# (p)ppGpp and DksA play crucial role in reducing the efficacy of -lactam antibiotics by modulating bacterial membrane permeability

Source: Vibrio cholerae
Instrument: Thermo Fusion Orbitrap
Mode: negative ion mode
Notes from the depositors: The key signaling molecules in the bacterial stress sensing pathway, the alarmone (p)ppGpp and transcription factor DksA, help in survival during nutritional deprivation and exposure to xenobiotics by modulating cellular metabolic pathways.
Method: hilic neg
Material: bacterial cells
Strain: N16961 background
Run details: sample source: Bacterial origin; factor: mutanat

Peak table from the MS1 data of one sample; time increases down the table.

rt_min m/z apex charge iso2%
15.31 164.0208 5.0e3 - -
15.40 202.0263 1.4e4 - -
15.40 394.8784 9.2e3 - -
15.46 127.0011 3.9e4 - -
15.48 115.0399 3.5e4 - -
15.48 99.0086 7.9e3 - -
15.51 127.0399 5.9e3 - -
15.51 94.0296 4.9e3 - -
15.54 113.0606 6.4e3 - -
15.57 121.0390 6.4e3 - -
15.57 484.8419 5.6e3 - -
15.57 492.8555 4.9e3 - -
15.60 171.1026 3.1e4 - -
15.60 213.1860 5.5e3 - -
15.60 123.0198 5.0e3 - -
15.66 75.0086 3.8e4 - -
15.69 199.1340 9.8e3 - -
15.71 115.0399 3.5e4 - -
15.71 131.0712 1.2e4 - -
15.71 136.0402 6.5e3 - -
15.74 540.7456 5.7e3 - -
15.77 192.9586 1.6e4 - -
15.77 163.0399 6.2e3 - -
15.77 135.0311 5.9e3 - -
15.83 140.0352 5.8e3 - -
15.89 84.0089 1.2e4 - -
15.89 476.8818 5.0e3 - -
15.92 203.0231 1.6e4 - -
15.95 83.0249 2.9e4 - -
15.98 108.9018 5.1e4 - -
16.01 115.0399 3.6e4 - -
16.01 232.8374 4.8e3 - -
16.01 352.2132 4.8e3 - -
16.07 127.0011 3.7e4 - -
16.07 624.7464 5.1e3 - -
16.09 174.9924 4.2e4 - -
16.09 234.9759 1.1e4 - -
16.09 172.1059 5.0e3 - -
16.09 686.8117 4.8e3 - -
16.12 408.7711 4.8e3 - -
